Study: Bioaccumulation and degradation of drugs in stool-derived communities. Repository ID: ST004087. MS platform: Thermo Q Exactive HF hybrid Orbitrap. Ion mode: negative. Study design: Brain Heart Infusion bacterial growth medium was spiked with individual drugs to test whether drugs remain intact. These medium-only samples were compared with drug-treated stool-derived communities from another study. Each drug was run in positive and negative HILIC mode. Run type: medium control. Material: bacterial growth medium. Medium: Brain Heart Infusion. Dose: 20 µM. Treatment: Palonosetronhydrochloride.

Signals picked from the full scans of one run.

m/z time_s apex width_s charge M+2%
158.045 147 2.2e5 5 - -
471.283 147 1.9e5 2 - -
345.130 147 1.8e5 3 - -
157.025 147 1.8e5 2 - -
793.410 147 1.6e5 2 - -
391.139 147 1.3e5 3 - -
231.099 147 1.0e6 2 1 -
187.941 147 9.5e5 3 - -
445.183 147 8.0e5 2 1 -
510.267 147 5.7e5 3 1 -
304.134 147 4.2e5 2 - -
257.114 147 2.9e5 4 - -
243.062 147 2.6e5 2 - -
147.029 147 2.4e5 4 - -
429.199 147 2.1e5 2 - -
227.079 147 2.1e5 2 - -
442.267 147 2.0e5 3 - -
375.178 147 1.5e5 2 - -
457.183 147 1.4e5 3 - -
187.072 148 8.2e5 3 - -
756.395 148 7.6e5 3 1 14
366.180 148 7.0e5 3 1 27
367.105 148 2.3e5 4 - -
617.277 148 2.1e5 3 1 -
246.062 148 1.6e5 2 - -
367.136 148 1.5e5 2 - -
175.024 148 1.4e5 4 - -
249.019 148 1.4e5 4 - -
450.247 148 1.4e5 3 - -
392.183 148 1.3e5 3 - -
301.177 148 1.3e5 3 - -
142.050 148 1.3e6 3 1 -
279.135 148 8.1e5 3 1 -
322.114 148 7.3e5 2 - -
232.931 148 4.9e5 3 1 -
272.162 148 4.9e5 3 1 -
229.937 148 3.0e5 3 - -
501.200 148 2.7e5 2 - -
459.199 148 2.7e5 3 - -
470.262 148 2.3e5 3 - -
323.102 148 2.3e5 2 - -
217.036 148 2.2e5 4 - -
316.115 148 2.1e5 3 - -
272.024 148 1.8e5 2 - -
267.010 148 1.8e5 5 - -
217.083 148 1.7e5 2 - -
245.044 148 1.5e5 2 - -
444.196 148 1.5e5 3 - -
365.120 149 1.0e6 2 - -
61.987 149 8.3e5 4 - -
190.928 149 5.4e5 6 - -
177.040 149 5.2e5 2 - -
376.188 149 4.3e5 3 - -
245.096 149 3.9e5 3 - -
363.178 149 3.9e5 4 - -
201.957 149 3.5e5 3 - -
146.938 149 3.2e5 8 - -
144.077 149 3.0e5 3 - -
174.077 149 3.0e5 3 - -
236.093 149 2.9e5 2 - -
117.928 149 2.9e5 3 - -
409.246 149 2.1e5 4 - -
233.930 149 1.8e5 3 - -
235.926 149 1.7e5 3 - -
284.045 149 1.6e5 4 - -
105.018 149 1.5e5 3 - -
358.199 149 1.4e5 2 - -
409.147 149 9.3e5 1 - -
68.995 149 8.5e5 10 - -
305.082 149 7.9e5 1 - -
508.109 149 7.8e5 1 - -
401.157 149 5.1e5 2 - -
134.046 149 4.7e5 3 - -
88.039 149 3.3e5 2 - -
284.162 149 3.0e5 3 - -
444.247 149 3.0e5 2 - -
314.136 149 2.8e5 5 - -
260.104 149 2.5e5 2 - -
131.045 149 2.5e5 2 - -
371.230 149 2.4e5 4 - -
333.131 149 2.4e5 3 - -
657.326 149 2.3e5 2 1 -
488.273 149 2.1e5 2 - -
224.067 149 1.9e5 3 - -
170.045 149 1.9e5 4 - -
425.160 149 1.7e5 2 - -
141.066 149 1.6e5 2 - -
253.044 149 1.3e5 2 - -
71.013 149 1.6e6 5 - -
143.034 149 1.5e6 2 - -
393.188 149 1.1e6 5 1 -
117.018 149 9.5e5 3 - -
131.034 149 5.2e5 6 - -
297.070 149 3.9e5 2 - -
396.033 149 2.6e5 2 - -
326.125 149 2.2e5 3 - -
85.029 149 1.9e5 2 - -
102.019 149 1.5e5 4 - -
95.013 149 1.4e5 3 - -
379.136 149 1.3e5 2 - -
187.022 150 4.6e5 3 - -
99.925 150 4.6e5 3 - -
129.936 150 4.1e5 3 - -
252.099 150 2.8e5 2 - -
266.088 150 2.5e5 3 - -
174.926 150 1.8e5 3 - -
157.061 150 1.6e5 2 - -
269.112 150 6.9e5 4 1 -
894.842 150 2.2e5 3 - -
261.979 150 1.3e5 3 - -
724.874 151 1.3e6 3 1 -
792.861 151 8.3e5 3 1 -
690.880 151 6.0e5 3 - -
289.081 151 2.9e5 2 - -
337.100 151 2.8e5 3 - -
523.252 151 2.7e5 2 - -
102.956 151 2.6e5 4 - -
281.112 151 2.3e5 2 - -
691.381 151 1.7e5 3 - -
471.022 151 1.3e5 2 - -
248.054 151 1.3e6 3 1 -
316.042 151 9.0e5 2 - -
267.060 151 8.8e5 2 1 -
384.029 151 4.0e5 2 - -
335.047 151 3.6e5 2 - -
622.892 151 2.4e5 3 - -
452.016 151 2.4e5 2 - -
403.035 151 1.8e5 3 - -
84.990 151 1.6e5 4 - -
520.004 151 1.5e5 3 - -
587.992 151 1.5e5 2 - -
212.115 151 1.4e5 3 - -
62.240 151 1.3e5 3 - -
860.849 152 6.2e5 3 - -
758.867 152 5.3e5 3 - -
184.059 152 4.4e5 2 - -
826.855 152 3.4e5 3 - -
759.369 152 1.7e5 3 - -
62.241 152 1.4e5 3 - -
367.110 152 1.5e5 3 - -
391.072 152 2.1e5 2 - -
228.049 152 1.9e5 3 - -
160.061 153 1.2e6 4 1 -
132.923 153 7.9e5 6 - -
323.084 153 5.6e5 3 - -
116.920 153 5.4e5 4 - -
101.933 153 5.1e5 4 - -
145.923 153 3.4e5 4 - -
671.936 153 3.2e5 2 - -
113.925 153 2.8e5 3 - -
495.190 153 2.4e5 2 - -
287.068 153 1.6e5 3 - -
543.169 153 1.5e5 3 - -
112.648 153 1.4e5 4 - -
215.997 153 1.3e5 3 - -
331.998 153 1.4e6 3 1 -
399.985 153 1.0e6 2 - -
173.926 153 7.8e5 3 - -
467.973 153 7.7e5 2 - -
473.208 153 6.7e5 3 1 -
535.960 153 5.4e5 2 - -
299.123 153 5.0e5 3 - -
603.948 153 4.3e5 2 - -
285.107 153 3.6e5 5 - -
223.084 153 3.5e5 4 - -
98.938 153 2.5e5 5 - -
117.918 153 1.6e5 4 - -
227.077 154 1.3e6 2 - -
356.147 154 6.9e5 3 - -
475.182 154 4.1e5 2 - -
358.199 154 3.9e5 4 - -
272.162 154 3.6e5 2 - -
201.981 154 2.0e5 2 - -
312.118 154 1.6e5 2 - -
489.236 154 1.4e5 3 - -
521.187 154 1.3e5 2 - -
506.237 154 1.5e6 2 - -
131.034 154 8.7e5 4 - -
483.023 154 4.3e5 2 - -
370.162 154 4.1e5 3 - -
399.144 154 4.0e5 2 - -
305.018 154 3.8e5 2 - -
338.133 154 3.1e5 2 - -
270.146 154 2.8e5 2 - -
209.066 154 2.6e5 2 - -
569.258 154 2.5e5 2 - -
551.010 154 2.5e5 2 - -
512.273 154 2.3e5 2 - -
128.442 154 2.3e5 1 - -
206.103 154 2.1e5 1 - -
360.128 154 2.0e5 3 - -
219.081 154 1.4e6 3 - -
411.199 154 1.3e6 2 - -
381.188 154 1.2e6 2 - -
124.007 154 1.1e6 2 - -
185.056 154 8.2e5 2 - -
347.047 154 7.7e5 2 - -
499.205 154 5.5e5 2 - -
316.188 154 5.2e5 2 - -
415.035 154 5.0e5 2 - -
242.078 154 4.3e5 4 - -
85.028 154 4.0e5 2 - -
256.044 154 4.0e5 1 - -
114.055 154 3.9e5 9 - -
443.179 154 3.1e5 4 - -
251.104 155 1.5e6 2 - -
77.024 155 1.3e6 1 - -
249.091 155 1.3e6 3 - -
77.026 155 1.3e6 2 - -
338.109 155 1.2e6 1 - -
284.162 155 1.2e6 2 - -
188.056 155 1.2e6 2 - -
216.051 155 1.0e6 2 - -
144.029 155 1.0e6 2 - -
170.045 155 9.8e5 2 - -
129.032 155 9.6e5 2 - -
132.029 155 9.1e5 2 - -
173.056 155 8.9e5 2 - -
217.030 155 8.7e5 2 - -
332.183 155 8.0e5 2 - -
371.266 155 7.6e5 2 - -
602.284 155 7.4e5 3 1 -
201.051 155 7.4e5 2 - -
127.629 155 6.1e5 2 - -
176.056 155 5.6e5 1 - -
284.045 155 4.6e5 1 - -
327.131 155 4.6e5 3 - -
171.041 155 4.0e5 3 - -
202.108 155 3.6e5 4 - -
324.094 155 3.6e5 2 - -
431.168 155 3.5e5 2 - -
222.077 155 3.4e5 2 - -
393.188 155 2.9e5 4 - -
409.147 155 2.3e5 2 - -
125.024 155 2.0e5 3 - -
175.024 155 1.5e6 2 - -
177.040 155 1.5e6 7 - -
440.252 155 1.3e6 2 1 -
328.115 155 1.2e6 2 - -
115.003 155 1.2e6 1 - -
293.115 155 1.1e6 2 - -
204.051 155 5.8e5 2 - -
264.110 155 4.2e5 3 - -
117.928 155 3.7e5 3 - -
246.062 155 2.6e5 5 - -
95.013 155 2.3e5 3 - -
94.994 155 1.6e5 5 - -
129.019 156 1.4e6 2 - -
85.028 156 1.4e6 2 - -
682.379 156 1.2e6 2 1 -
301.152 156 9.4e5 3 - -
583.311 156 8.9e5 2 - -
354.131 156 7.8e5 2 - -
259.007 156 6.3e5 2 - -
280.989 156 4.8e5 2 - -
271.990 156 4.3e5 2 - -
470.190 156 3.4e5 2 - -
218.013 156 2.9e5 2 - -
213.002 156 2.8e5 2 - -
99.008 156 1.3e5 4 - -
666.348 156 1.2e6 2 1 -
344.183 156 1.0e6 3 - -
205.065 156 8.5e5 3 - -
439.220 156 3.4e5 2 - -
405.029 156 2.8e5 2 - -
217.113 156 1.9e5 3 - -
192.067 156 1.8e5 7 - -
353.157 156 7.3e5 2 - -
292.131 156 6.0e5 2 - -
228.062 156 5.2e5 2 - -
774.333 156 5.2e5 3 - -
704.309 156 4.8e5 3 - -
275.089 156 4.4e5 2 - -
132.066 156 4.3e5 2 - -
335.146 156 4.1e5 2 - -
343.199 156 2.5e5 4 - -
154.998 156 1.3e5 7 - -
447.192 157 1.2e6 3 1 -
640.332 157 1.0e6 2 1 -
302.172 157 1.0e6 2 - -
435.200 157 6.7e5 2 - -
159.040 157 4.2e5 2 - -
415.220 157 2.3e5 9 - -
452.252 157 2.2e5 2 - -
233.155 157 1.9e5 3 - -
576.235 157 8.2e5 3 - -
261.073 157 5.5e5 2 - -
286.105 157 4.6e5 2 - -
104.034 157 3.9e5 5 - -
407.168 157 3.7e5 3 - -
129.102 157 3.4e5 3 - -
373.123 157 3.4e5 2 - -
327.117 157 2.0e5 2 - -
469.206 157 1.8e5 4 - -
241.119 157 1.7e5 6 - -
141.066 157 1.6e5 2 - -
60.765 157 1.5e5 2 - -
402.150 157 1.4e5 3 - -
220.065 157 1.3e5 2 - -
431.142 158 1.4e6 2 - -
475.205 158 8.5e5 2 - -
185.056 158 7.5e5 3 - -
351.105 158 6.9e5 2 - -
329.060 158 4.5e5 2 - -
64.783 158 3.0e5 3 - -
406.184 158 2.9e5 5 - -
64.782 158 2.8e5 3 - -
314.993 158 2.6e5 2 - -
153.066 158 2.4e5 2 - -
301.131 158 1.7e5 2 - -
287.088 158 1.5e5 3 - -
171.077 158 1.5e5 2 - -
433.194 158 6.6e5 2 - -
854.428 158 5.0e5 2 1 -
576.271 158 4.4e5 2 - -
250.095 158 3.9e5 5 - -
277.123 158 2.1e5 3 - -
371.194 158 1.9e5 3 - -
275.071 159 7.5e5 2 - -
331.113 159 6.9e5 3 - -
435.246 159 5.7e5 2 - -
190.928 159 2.4e5 4 - -
355.199 159 7.7e5 3 - -
395.131 159 7.5e5 2 - -
242.126 159 4.2e5 2 - -
439.194 159 3.0e5 2 - -
474.221 159 2.0e5 2 - -
315.093 159 1.3e6 2 - -
436.157 159 1.2e6 2 - -
353.049 159 4.3e5 2 - -
171.040 159 3.7e5 2 - -
247.043 159 3.0e5 2 - -
215.115 159 3.0e5 2 - -
510.231 159 2.9e5 2 - -
163.024 159 2.8e5 5 - -
261.979 159 2.4e5 2 - -
468.220 159 2.2e5 3 - -
192.070 159 2.1e5 5 - -
473.226 159 1.7e5 2 - -
438.210 160 1.4e6 2 1 -
156.066 160 1.3e6 2 - -
348.123 160 1.3e6 2 1 -
281.114 160 1.1e6 2 - -
354.141 160 8.9e5 2 - -
387.061 160 8.8e5 2 - -
130.061 160 8.1e5 2 - -
262.087 160 8.0e5 2 - -
131.034 160 6.7e5 2 - -
383.167 160 6.3e5 2 - -
179.731 160 5.9e5 2 - -
178.385 160 5.8e5 2 - -
144.030 160 5.6e5 3 - -
191.003 160 5.4e5 5 - -
454.205 160 4.6e5 2 - -
371.267 160 4.2e5 4 - -
317.098 160 3.9e5 2 - -
310.097 160 3.5e5 5 - -
89.780 160 3.3e5 2 - -
219.051 160 2.9e5 2 - -
372.140 160 2.7e5 4 - -
251.077 160 2.3e5 2 - -
218.103 160 2.2e5 3 - -
341.183 160 2.2e5 7 - -
117.928 160 2.1e5 2 - -
128.071 160 1.8e5 6 - -
242.066 160 1.6e5 2 - -
72.992 160 1.3e5 5 - -
316.115 160 1.5e6 2 - -
100.933 160 1.5e6 6 - -
229.046 160 1.3e6 2 - -
227.104 160 1.3e6 2 - -
278.982 160 1.1e6 2 - -
330.077 160 9.8e5 2 - -
626.298 160 9.7e5 2 1 -
410.131 160 8.2e5 2 - -
329.183 160 8.1e5 2 - -
130.050 160 7.8e5 4 - -
332.183 160 7.7e5 2 - -
265.094 160 7.3e5 2 - -
458.188 160 6.8e5 2 - -
424.032 160 5.4e5 2 - -
314.100 160 5.2e5 2 - -
338.136 160 4.9e5 2 - -
357.251 160 4.7e5 3 - -
431.215 160 4.4e5 2 - -
284.045 160 4.4e5 2 - -
443.215 160 4.2e5 2 - -
243.018 160 4.0e5 2 - -
529.263 160 3.7e5 2 - -
234.062 160 3.7e5 2 - -
333.017 160 3.5e5 2 - -
326.124 160 3.4e5 2 - -
476.237 160 3.2e5 2 - -
486.258 160 3.2e5 3 - -
401.205 160 3.0e5 7 - -
207.051 160 3.0e5 8 - -
393.152 160 2.7e5 2 - -
276.073 160 2.6e5 4 - -
376.136 160 2.5e5 2 - -
245.078 160 2.4e5 8 - -
